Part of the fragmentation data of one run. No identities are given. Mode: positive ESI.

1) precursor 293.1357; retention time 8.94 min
strong (>30%): 256.951 293.136
medium (5-30%): 112.075 123.040 161.056 188.944 197.926 204.893 205.120 210.922 216.912 230.891 231.136 242.875 242.937 242.966 256.905 257.964 262.012 272.846
weak (<5%): 57.069 84.956 167.010 214.908 224.905 228.922 242.914 249.105

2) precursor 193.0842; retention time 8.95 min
strong (>30%): 84.959 116.012 131.008 162.022
medium (5-30%): 68.982 102.995 105.009 114.988 116.974 128.965 129.965 147.007 160.961 161.017 161.169 176.149 193.083
weak (<5%): 162.079

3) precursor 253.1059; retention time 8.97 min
strong (>30%): 58.067 84.960 127.031 130.021 174.955 193.083 202.954 216.936 234.944
medium (5-30%): 86.989 126.968 132.901 142.981 164.942 170.933 175.073 176.989 188.913 189.913 191.103 193.023 195.059 202.922 203.906 206.980 215.942 220.956 221.112

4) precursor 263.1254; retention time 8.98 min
strong (>30%): 84.958 198.939 263.126
medium (5-30%): 83.021 124.990 130.886 170.932 179.049 180.928 194.940 195.890 198.853 203.061 212.942 213.047 213.901 214.861 214.947 226.964 245.896
weak (<5%): 80.947 98.983 156.891 169.027 199.054 217.001 253.070

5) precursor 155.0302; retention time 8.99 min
strong (>30%): 122.929 123.004 155.030
medium (5-30%): 62.982 77.000 95.010 123.077 124.008 124.967
weak (<5%): 137.008

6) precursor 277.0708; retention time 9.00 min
strong (>30%): 84.959 185.045 194.986 195.031 198.910 199.009 201.891 203.042 203.128 208.929 212.919 219.892 226.909 234.135 258.948
medium (5-30%): 111.080 144.979 179.106 186.996 213.037 228.963 240.866 241.934 242.867 244.922 245.890 245.996 258.921

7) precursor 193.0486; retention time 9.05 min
strong (>30%): 160.956 193.049
medium (5-30%): 84.961 103.013 143.015 146.977 149.023 158.086 160.996 161.021 164.926 165.057 175.002 177.008 177.050 178.787 182.967 183.909
weak (<5%): 126.116 143.051 166.094 174.952 174.976 177.077

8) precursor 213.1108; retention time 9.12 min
strong (>30%): 84.959 161.930
medium (5-30%): 57.068 90.976 130.989 133.002 134.934 135.013 151.038 163.018 164.978 172.101 177.034 180.976 181.082 194.907 194.926 195.034

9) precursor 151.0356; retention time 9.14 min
strong (>30%): 89.000 103.013 133.026
medium (5-30%): 77.014 84.960 86.962 88.965 90.980 95.016 106.983 119.008 122.949 123.042 132.982 133.079
weak (<5%): 60.986

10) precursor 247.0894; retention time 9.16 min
strong (>30%): 84.961 129.023 173.049 247.087
medium (5-30%): 84.994 115.078 119.950 145.018 145.101 153.969 160.990 170.930 178.979 182.996 185.041 211.000 214.920 227.918
weak (<5%): 99.025 136.930 140.919 164.959 175.061 188.913 196.983 197.892 200.896 226.902

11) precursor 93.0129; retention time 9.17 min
strong (>30%): 93.013
medium (5-30%): 60.985 68.980 75.003 84.959
weak (<5%): 60.949 69.982 85.055 91.000

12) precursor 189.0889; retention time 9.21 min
strong (>30%): 59.047 70.063 84.014 84.959 98.985 112.972 129.029 130.987 140.972 160.936 171.945
medium (5-30%): 77.997 113.015 115.032 118.935 127.007 134.940 141.006 141.031 156.967 170.984

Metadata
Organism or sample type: Mus musculus
Mass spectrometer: 6545 Q-TOF LC/MS
Material: bronchoalveolar lavage fluid
Latitude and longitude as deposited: 40.00 N, 83.02 W
Health: ARDS
Treatment: ARDS, engineered EVs (IL10)
Extract: chloroform-methanol-water (1:3:1)
Study: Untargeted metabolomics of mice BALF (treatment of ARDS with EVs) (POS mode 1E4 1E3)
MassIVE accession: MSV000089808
